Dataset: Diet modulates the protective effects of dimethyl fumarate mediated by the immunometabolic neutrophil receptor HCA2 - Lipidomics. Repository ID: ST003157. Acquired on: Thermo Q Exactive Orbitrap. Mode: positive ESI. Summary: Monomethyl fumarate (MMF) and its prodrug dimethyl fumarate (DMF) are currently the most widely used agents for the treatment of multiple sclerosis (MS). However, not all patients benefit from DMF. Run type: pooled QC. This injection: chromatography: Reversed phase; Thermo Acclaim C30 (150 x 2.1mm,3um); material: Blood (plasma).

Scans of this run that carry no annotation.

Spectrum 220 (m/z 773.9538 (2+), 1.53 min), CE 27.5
113.059(9)|133.086(100)|175.096(10)|177.112(32)|199.096(9)
239.149(9)|297.974(8)|331.176(12)|649.881(11)|669.299(10)
811.526(11)|1507.835(51)|1508.855(64)|1509.842(29)

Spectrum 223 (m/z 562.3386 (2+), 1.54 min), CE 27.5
91.954(100)|171.347(47)|178.704(51)|208.647(49)|209.626(46)
325.916(43)|377.331(45)|1114.840(50)

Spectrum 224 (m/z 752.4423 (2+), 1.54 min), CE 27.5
111.044(9)|113.060(9)|130.086(6)|131.071(8)|133.086(100)
137.060(6)|177.112(22)|209.118(31)|239.150(6)|377.745(6)
567.297(7)|1225.073(6)|1464.782(14)|1465.796(12)

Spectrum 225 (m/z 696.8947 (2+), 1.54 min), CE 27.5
127.528(14)|133.086(100)|177.113(21)|201.043(15)|208.872(15)
224.125(14)|263.223(14)|666.508(18)

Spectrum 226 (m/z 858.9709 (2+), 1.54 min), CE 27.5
133.086(100)|136.905(42)|137.983(48)|151.481(46)|152.141(54)
161.550(47)|162.784(51)|218.655(65)|255.935(75)|281.857(64)
295.806(62)|497.765(72)|537.342(88)|1560.386(97)

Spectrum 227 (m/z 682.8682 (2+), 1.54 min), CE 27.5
104.049(30)|111.044(32)|133.086(63)|134.055(24)|218.067(25)
219.231(27)|241.194(29)|315.081(65)|316.085(50)|390.984(100)
576.972(32)|850.099(32)

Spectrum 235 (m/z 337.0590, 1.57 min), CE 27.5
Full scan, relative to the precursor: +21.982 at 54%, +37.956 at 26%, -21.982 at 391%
91.951(10)|132.003(5)|138.053(6)|175.046(3)|178.009(2)
203.078(8)|204.025(22)|217.057(3)|221.088(5)|233.052(6)
247.068(6)|279.057(15)|319.243(3)|337.063(100)

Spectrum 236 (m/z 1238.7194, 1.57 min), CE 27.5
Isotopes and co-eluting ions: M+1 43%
87.044(52)|89.060(100)|91.950(65)|91.954(42)|133.086(65)
226.192(31)|373.400(33)|516.293(33)|520.648(36)|678.310(39)

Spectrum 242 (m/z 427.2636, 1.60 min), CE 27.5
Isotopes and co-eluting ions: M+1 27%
427.148(1)|427.268(100)

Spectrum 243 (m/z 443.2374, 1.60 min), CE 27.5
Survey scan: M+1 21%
58.939(3)|91.950(6)|138.073(5)|195.886(5)|225.991(5)
250.272(4)|339.074(5)|406.027(4)|443.240(100)

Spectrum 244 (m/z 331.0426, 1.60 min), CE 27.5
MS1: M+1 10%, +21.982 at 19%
91.950(16)|196.061(10)|217.087(18)|225.056(48)|243.066(69)
261.075(20)|266.082(20)|269.044(46)|287.056(100)|305.067(33)
310.072(16)|328.082(12)|331.047(33)

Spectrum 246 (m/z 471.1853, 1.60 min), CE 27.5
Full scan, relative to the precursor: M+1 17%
70.065(4)|120.081(7)|146.060(9)|161.072(5)|219.175(42)
235.091(100)|237.106(5)|252.093(3)|253.102(12)

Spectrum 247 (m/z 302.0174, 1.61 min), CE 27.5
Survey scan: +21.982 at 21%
70.065(4)|112.100(21)|158.060(5)|212.024(3)|217.028(4)
227.119(100)|261.147(6)|270.124(84)|302.022(4)

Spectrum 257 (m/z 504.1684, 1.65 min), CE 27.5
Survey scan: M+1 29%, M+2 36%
125.016(9)|146.061(76)|175.087(7)|179.063(6)|203.119(11)
207.058(5)|238.100(8)|267.081(100)|298.123(7)|504.173(11)

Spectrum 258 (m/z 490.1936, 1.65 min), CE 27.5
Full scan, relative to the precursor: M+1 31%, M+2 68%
59.146(68)|60.530(73)|60.819(70)|100.920(96)|115.575(92)
195.961(90)|203.273(100)|227.135(97)|292.598(87)

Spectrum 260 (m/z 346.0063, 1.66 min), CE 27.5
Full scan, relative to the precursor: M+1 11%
85.029(96)|86.032(40)|91.953(52)|112.100(50)|177.168(39)
225.829(39)|302.033(100)|305.174(45)|317.769(39)

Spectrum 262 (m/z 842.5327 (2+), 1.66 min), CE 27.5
133.086(100)|133.094(13)|323.258(32)|483.330(32)|588.527(29)
1041.991(34)

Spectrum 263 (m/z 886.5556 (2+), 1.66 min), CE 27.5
133.086(100)|184.210(36)|191.999(28)|221.917(40)|257.176(41)
277.728(41)|323.260(38)|465.752(40)|1161.548(56)|1497.251(49)

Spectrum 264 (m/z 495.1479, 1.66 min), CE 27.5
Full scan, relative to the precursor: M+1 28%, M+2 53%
54.015(5)|63.096(5)|91.952(12)|159.141(7)|183.123(7)
375.011(7)|495.153(100)

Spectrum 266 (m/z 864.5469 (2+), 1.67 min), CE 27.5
133.086(100)|177.113(43)|202.333(32)|270.663(42)|323.261(40)
338.001(34)|356.000(43)|411.458(36)|462.462(38)|557.431(37)
601.761(38)|683.232(43)|1065.020(43)|1087.623(44)

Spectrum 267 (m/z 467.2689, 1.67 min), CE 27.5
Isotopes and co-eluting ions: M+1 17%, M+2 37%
51.361(3)|58.047(3)|67.295(4)|69.724(3)|71.806(3)
90.495(4)|120.620(4)|223.472(5)|252.911(4)|467.274(100)

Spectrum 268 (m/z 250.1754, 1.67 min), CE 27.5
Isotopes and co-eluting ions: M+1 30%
66.030(1)|136.120(1)|166.068(1)|201.800(1)|209.055(5)
250.179(100)

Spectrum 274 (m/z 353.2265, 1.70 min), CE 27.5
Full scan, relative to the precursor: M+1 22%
91.950(1)|309.039(1)|353.231(100)

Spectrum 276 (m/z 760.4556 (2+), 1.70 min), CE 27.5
107.141(10)|133.086(100)|177.113(20)|213.446(11)|214.637(10)
279.168(11)|280.181(10)|349.350(11)|835.296(11)|887.806(12)

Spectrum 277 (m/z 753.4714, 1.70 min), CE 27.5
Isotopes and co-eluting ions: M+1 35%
57.084(5)|59.914(6)|89.060(24)|91.952(21)|133.087(11)
158.039(7)|283.234(8)|284.264(7)|331.302(8)|386.428(7)
753.478(100)

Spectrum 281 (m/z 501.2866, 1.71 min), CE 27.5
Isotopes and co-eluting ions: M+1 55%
91.950(12)|91.955(8)|122.071(7)|139.100(7)|167.092(9)
210.100(7)|219.175(69)|265.113(14)|283.123(41)|303.772(9)
501.292(100)

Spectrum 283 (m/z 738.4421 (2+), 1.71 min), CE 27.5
133.086(100)|147.651(11)|155.072(13)|163.406(11)|177.113(23)
180.348(11)|189.106(10)|239.149(15)|296.313(11)|310.741(11)
344.264(12)|390.374(10)|405.100(11)|893.546(11)

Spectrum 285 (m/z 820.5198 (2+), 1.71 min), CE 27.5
129.955(23)|133.086(100)|143.789(24)|148.614(23)|157.971(26)
177.112(50)|177.474(27)|212.219(29)|289.640(31)|473.269(36)
867.189(41)|1026.738(43)

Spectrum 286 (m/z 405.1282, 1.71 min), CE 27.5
76.037(26)|78.038(29)|91.954(100)|110.070(35)|149.950(37)
253.956(32)

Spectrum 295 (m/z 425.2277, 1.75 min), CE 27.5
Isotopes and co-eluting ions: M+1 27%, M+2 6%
91.949(26)|289.291(13)|332.320(13)|333.868(11)|335.218(15)
349.268(12)|425.230(100)

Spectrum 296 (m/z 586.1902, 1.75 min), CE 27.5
57.034(76)|73.937(41)|91.950(100)|95.008(37)|184.074(64)
248.937(39)|393.297(38)

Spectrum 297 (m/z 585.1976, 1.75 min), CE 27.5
56.064(32)|57.034(52)|66.986(34)|72.882(41)|91.953(80)
93.011(46)|104.107(52)|177.213(43)|184.074(100)|274.981(42)
528.315(47)

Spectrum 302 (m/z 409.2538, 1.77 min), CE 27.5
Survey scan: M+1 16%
91.949(1)|91.955(1)|409.257(100)

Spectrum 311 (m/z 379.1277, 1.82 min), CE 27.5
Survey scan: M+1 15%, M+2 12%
51.073(21)|71.039(26)|91.947(55)|91.954(100)|101.007(30)
239.084(25)|309.169(53)|314.808(32)

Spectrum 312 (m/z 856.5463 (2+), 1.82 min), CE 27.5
123.647(21)|133.086(100)|147.166(20)|155.032(20)|180.370(22)
193.038(23)|195.420(23)|199.450(24)|211.015(23)|269.827(30)
307.263(43)|387.973(29)|507.971(31)|1015.105(47)

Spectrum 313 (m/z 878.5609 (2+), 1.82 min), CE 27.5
132.329(25)|133.085(100)|144.688(25)|167.731(24)|169.367(25)
177.112(26)|191.078(27)|211.338(29)|264.293(34)|307.263(43)
391.587(40)|506.317(40)|1240.187(51)|1447.213(50)

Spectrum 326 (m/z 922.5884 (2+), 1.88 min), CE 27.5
133.086(100)|170.561(43)|177.112(53)|482.119(69)|614.278(69)

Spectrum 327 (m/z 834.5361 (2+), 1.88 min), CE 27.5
133.086(100)|146.084(22)|169.219(23)|176.568(22)|177.113(45)
227.465(27)|249.638(27)|307.265(77)|357.601(33)|419.232(28)
957.771(42)

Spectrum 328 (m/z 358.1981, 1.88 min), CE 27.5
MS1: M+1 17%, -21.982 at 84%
59.077(19)|85.029(100)|91.951(50)|98.040(24)|99.044(81)
104.068(27)|299.223(34)|317.057(51)

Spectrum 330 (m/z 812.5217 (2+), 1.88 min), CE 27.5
133.086(100)|139.127(21)|177.113(31)|182.948(22)|200.407(24)
200.677(33)|249.314(30)|252.572(27)|307.263(52)|325.038(28)
474.589(34)|547.268(33)|604.760(35)|954.073(39)

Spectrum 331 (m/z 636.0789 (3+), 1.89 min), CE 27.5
160.729(49)|211.612(57)|243.946(61)|266.850(55)|384.528(79)
559.145(83)|664.226(79)|905.597(82)|1852.439(100)

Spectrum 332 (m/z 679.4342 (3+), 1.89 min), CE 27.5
152.294(2)|158.301(2)|169.931(2)|182.954(2)|190.242(2)
449.054(2)|679.441(100)|1167.702(3)

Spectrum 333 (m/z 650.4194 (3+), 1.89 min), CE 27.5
146.155(54)|149.482(69)|165.267(63)|165.537(58)|182.422(63)
183.143(65)|193.755(73)|220.254(76)|489.002(94)|645.891(100)
767.619(95)|854.944(98)

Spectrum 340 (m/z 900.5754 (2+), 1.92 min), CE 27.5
133.086(100)|177.114(24)|203.938(28)|203.960(28)|293.451(30)
307.264(99)|323.260(35)|371.230(38)|583.839(38)|593.012(39)
1234.349(60)|1396.355(56)

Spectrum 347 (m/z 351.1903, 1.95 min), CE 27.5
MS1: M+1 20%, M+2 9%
91.952(100)|189.110(48)|235.039(94)

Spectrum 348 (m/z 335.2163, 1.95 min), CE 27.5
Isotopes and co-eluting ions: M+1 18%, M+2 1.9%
91.951(1)|335.220(100)

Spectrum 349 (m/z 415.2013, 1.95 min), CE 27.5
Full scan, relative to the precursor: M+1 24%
85.029(3)|91.950(5)|106.009(3)|120.081(23)|146.061(8)
175.087(22)|198.122(3)|203.118(100)|235.091(24)|237.107(12)
253.125(3)|359.144(5)|415.206(92)

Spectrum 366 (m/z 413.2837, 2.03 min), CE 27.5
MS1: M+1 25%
80.881(3)|91.953(4)|100.936(2)|162.944(2)|237.107(5)
285.957(3)|353.028(4)|413.289(100)

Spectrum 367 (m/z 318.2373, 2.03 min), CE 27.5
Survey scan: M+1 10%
76.084(4)|91.954(5)|211.943(4)|318.241(100)

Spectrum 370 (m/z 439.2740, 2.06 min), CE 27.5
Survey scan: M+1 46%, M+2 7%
219.175(100)|221.111(30)|439.278(10)

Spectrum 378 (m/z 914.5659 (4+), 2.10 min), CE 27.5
252.313(28)|256.832(30)|309.280(100)|384.337(36)|440.871(35)
454.455(34)|557.689(52)|1597.372(54)

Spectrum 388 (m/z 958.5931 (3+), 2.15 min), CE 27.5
224.780(58)|307.265(79)|309.277(100)|313.049(52)|348.497(57)
417.673(58)|469.617(75)|639.403(82)|1825.621(92)

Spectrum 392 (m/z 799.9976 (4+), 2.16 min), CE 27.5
295.195(61)|303.197(57)|309.278(69)|375.384(71)|543.180(75)
885.553(78)|3026.754(100)

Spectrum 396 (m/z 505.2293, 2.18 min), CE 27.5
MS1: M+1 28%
72.998(28)|82.876(30)|91.947(56)|91.952(90)|146.982(95)
236.730(33)|431.370(37)|455.779(37)|505.236(100)

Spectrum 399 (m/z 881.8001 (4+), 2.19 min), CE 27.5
245.287(37)|249.318(34)|309.279(100)|347.480(43)|506.594(45)
531.812(43)|765.490(52)|771.105(55)

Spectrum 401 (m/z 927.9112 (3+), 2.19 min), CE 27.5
212.618(64)|331.180(66)|370.895(76)|416.670(72)|532.363(72)
777.210(75)|2166.112(100)

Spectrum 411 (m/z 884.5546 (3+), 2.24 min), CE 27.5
182.185(34)|281.249(56)|283.176(40)|307.265(67)|309.280(100)
322.807(40)|354.011(38)|386.535(48)|463.254(45)|474.149(45)
1028.186(57)|1047.168(57)|1415.585(57)|1711.185(63)

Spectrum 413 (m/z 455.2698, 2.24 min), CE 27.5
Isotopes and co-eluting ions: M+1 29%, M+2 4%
120.081(24)|219.175(100)|237.106(18)|455.274(10)

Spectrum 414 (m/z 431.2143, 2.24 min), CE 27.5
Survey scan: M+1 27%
57.070(3)|91.952(10)|146.982(66)|149.936(3)|211.207(3)
285.243(54)|291.713(3)|341.926(3)|387.192(4)|431.218(100)

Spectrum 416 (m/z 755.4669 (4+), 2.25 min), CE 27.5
309.279(5)|319.776(4)|373.193(4)|401.417(4)|424.696(6)
430.575(5)|453.516(5)|755.473(100)|1886.311(6)|2027.749(7)
2070.506(6)|2185.140(6)

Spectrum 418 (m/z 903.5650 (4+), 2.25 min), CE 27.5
307.263(30)|309.280(100)|389.815(29)|471.165(34)|511.256(31)
678.381(30)|867.329(32)|981.371(31)|1526.743(37)|1612.909(39)
1781.876(42)|1912.449(42)|2073.200(36)|2839.953(38)

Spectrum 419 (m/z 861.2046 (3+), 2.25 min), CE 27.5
177.113(25)|184.074(100)|204.343(18)|238.095(20)|281.249(52)
327.205(20)|430.096(21)|494.326(26)|1079.682(30)|1314.831(31)
1645.930(30)|2040.667(30)|2077.757(28)|2140.592(28)

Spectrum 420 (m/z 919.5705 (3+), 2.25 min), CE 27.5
226.047(24)|281.249(100)|309.282(46)|412.507(30)|1036.961(38)
1220.573(41)|1381.329(45)|1674.983(45)|1682.870(42)|1947.588(43)

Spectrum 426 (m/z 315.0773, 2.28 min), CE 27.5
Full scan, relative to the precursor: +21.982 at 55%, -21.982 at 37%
53.937(1)|91.950(3)|102.916(1)|182.043(7)|239.935(1)
257.074(3)|315.081(100)

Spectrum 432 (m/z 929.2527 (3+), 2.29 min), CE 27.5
219.182(40)|249.085(36)|255.398(40)|309.281(100)|389.098(37)
400.681(41)|408.701(42)|414.661(42)|415.430(41)|1371.663(51)
1943.610(71)|1977.827(62)

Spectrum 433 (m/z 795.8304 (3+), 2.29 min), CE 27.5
177.113(61)|188.831(42)|201.024(44)|307.264(100)|309.281(73)
331.349(54)|387.856(47)|450.298(80)|614.659(69)|685.965(64)

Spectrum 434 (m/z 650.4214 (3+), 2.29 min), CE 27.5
160.624(46)|218.745(58)|253.229(57)|409.049(87)|529.107(76)
702.143(83)|875.189(67)|902.981(78)|1258.231(99)|1284.655(78)
1856.681(100)

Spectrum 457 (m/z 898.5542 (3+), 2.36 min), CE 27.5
197.017(38)|239.149(49)|247.236(40)|287.150(44)|307.130(42)
307.264(94)|309.279(99)|327.206(46)|649.906(55)|1594.090(71)
1823.362(100)|2379.135(74)

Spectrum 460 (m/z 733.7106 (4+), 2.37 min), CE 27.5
218.930(36)|238.353(35)|239.150(46)|281.253(42)|307.265(50)
309.279(100)|415.254(47)|587.927(60)

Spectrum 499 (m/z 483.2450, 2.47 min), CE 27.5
86.096(3)|104.107(4)|146.982(39)|184.074(100)|185.077(26)
337.275(16)|483.249(6)

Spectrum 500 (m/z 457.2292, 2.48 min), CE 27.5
52.959(7)|91.951(23)|146.982(58)|197.956(8)|311.259(26)
457.235(100)

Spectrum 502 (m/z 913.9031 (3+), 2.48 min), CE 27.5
239.148(14)|283.177(13)|307.264(70)|308.268(16)|309.279(100)
310.284(18)|327.203(19)|375.203(13)|415.253(14)|550.330(12)
568.345(32)|908.932(15)|1596.823(14)|2554.756(16)

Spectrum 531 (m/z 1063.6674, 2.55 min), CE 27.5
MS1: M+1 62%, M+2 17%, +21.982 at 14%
86.097(5)|104.107(45)|184.074(100)|502.332(3)|520.341(13)
526.331(5)|544.341(17)

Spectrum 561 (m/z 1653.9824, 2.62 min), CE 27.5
158.683(18)|223.878(19)|311.167(21)|373.155(26)|415.006(22)
507.253(100)|508.256(33)|542.323(36)|566.326(37)|585.362(26)
1042.428(28)

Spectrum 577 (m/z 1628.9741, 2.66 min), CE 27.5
123.595(7)|124.575(9)|151.242(9)|155.842(9)|156.975(9)
162.771(9)|201.503(10)|483.248(93)|507.252(100)|511.882(14)
542.325(59)|566.325(43)|823.399(16)|846.251(17)

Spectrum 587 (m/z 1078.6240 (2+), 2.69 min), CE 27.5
184.074(100)|483.250(31)|499.224(37)|500.228(31)|502.330(21)
518.236(13)|520.342(56)|542.321(15)|544.341(22)|558.297(28)
559.300(28)|574.261(47)|598.263(15)|677.362(20)

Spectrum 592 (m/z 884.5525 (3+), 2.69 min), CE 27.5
221.140(11)|239.150(13)|243.124(7)|283.176(15)|307.265(35)
308.269(13)|309.279(100)|310.284(9)|327.203(13)|371.229(6)
415.255(6)|419.233(8)|463.259(6)|1216.938(6)

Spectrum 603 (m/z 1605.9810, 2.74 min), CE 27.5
146.981(11)|295.976(8)|302.826(8)|304.882(9)|324.061(8)
483.250(100)|484.253(30)|507.247(43)|508.257(15)|542.324(63)
543.328(29)|566.324(17)|584.549(10)|755.529(12)

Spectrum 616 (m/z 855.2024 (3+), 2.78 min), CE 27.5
177.113(26)|195.123(6)|221.138(6)|239.150(7)|243.124(4)
283.176(12)|307.264(13)|309.279(100)|310.283(13)|327.203(9)
331.178(4)|371.228(5)|375.202(4)|415.257(6)

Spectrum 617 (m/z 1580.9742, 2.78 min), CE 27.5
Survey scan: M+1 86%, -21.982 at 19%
146.982(7)|269.218(3)|274.433(4)|276.498(4)|277.114(3)
298.810(4)|363.197(5)|483.251(100)|542.322(82)|635.091(5)
1270.452(6)|1407.324(7)|1475.460(5)|1483.922(6)

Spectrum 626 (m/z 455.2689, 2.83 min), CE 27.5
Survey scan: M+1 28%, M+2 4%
85.052(24)|120.081(34)|146.060(17)|152.053(17)|161.071(5)
175.086(6)|189.103(12)|203.118(50)|235.091(89)|236.098(75)
237.106(8)|343.148(7)|399.211(100)|455.276(5)

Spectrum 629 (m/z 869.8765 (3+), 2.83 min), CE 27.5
195.124(5)|199.097(5)|239.149(7)|283.176(9)|287.149(5)
307.264(18)|308.268(4)|309.279(100)|310.283(7)|327.203(9)
331.176(5)|371.229(5)|415.256(4)|419.231(4)

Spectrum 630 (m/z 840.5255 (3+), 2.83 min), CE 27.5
175.096(6)|177.113(25)|195.124(4)|199.097(4)|221.139(4)
239.150(7)|243.123(4)|283.175(7)|287.150(5)|307.264(9)
309.279(100)|310.283(11)|327.202(8)|371.228(4)

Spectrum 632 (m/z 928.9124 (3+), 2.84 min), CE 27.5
221.138(4)|239.149(5)|283.174(7)|309.279(100)|310.282(14)
327.203(6)|371.229(6)|415.255(3)|463.255(3)

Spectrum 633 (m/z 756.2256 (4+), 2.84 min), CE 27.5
221.138(5)|239.149(7)|243.123(6)|283.175(9)|283.263(7)
287.150(3)|309.279(100)|310.282(14)|327.202(6)|331.178(4)
371.229(4)|375.203(4)|415.256(4)|507.282(5)

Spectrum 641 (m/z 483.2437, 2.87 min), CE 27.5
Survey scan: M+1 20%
91.950(9)|91.955(6)|104.107(85)|105.111(17)|146.982(43)
184.074(100)|185.078(29)|337.275(15)|436.885(5)|465.317(13)
483.249(65)

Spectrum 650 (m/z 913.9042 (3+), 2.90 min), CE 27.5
199.098(3)|221.140(4)|239.149(6)|283.177(6)|307.264(15)
308.269(4)|309.280(100)|310.283(12)|327.202(8)|371.230(6)
375.203(5)|415.253(4)|419.228(5)|463.255(4)

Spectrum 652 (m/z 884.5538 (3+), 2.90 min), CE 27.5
195.123(4)|221.140(5)|239.149(5)|283.175(8)|287.150(3)
309.279(100)|310.283(17)|327.202(5)|371.229(4)|419.229(3)
463.256(3)

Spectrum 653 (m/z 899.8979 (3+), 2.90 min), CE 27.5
195.123(4)|221.139(3)|239.149(5)|283.175(5)|283.264(3)
309.280(100)|310.283(24)|327.202(7)|331.177(4)|371.229(4)
415.256(4)

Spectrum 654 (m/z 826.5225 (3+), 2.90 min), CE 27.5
175.097(6)|177.113(27)|195.123(6)|239.149(8)|283.176(8)
283.264(12)|287.150(5)|307.264(12)|309.279(100)|310.283(25)
327.202(8)|331.176(5)|371.230(8)|415.255(5)

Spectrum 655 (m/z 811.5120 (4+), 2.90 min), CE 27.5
239.149(5)|243.124(4)|283.176(6)|283.264(6)|287.150(4)
309.280(100)|310.283(16)|327.203(5)|331.175(4)|371.229(4)
375.203(4)|415.256(3)|463.257(4)
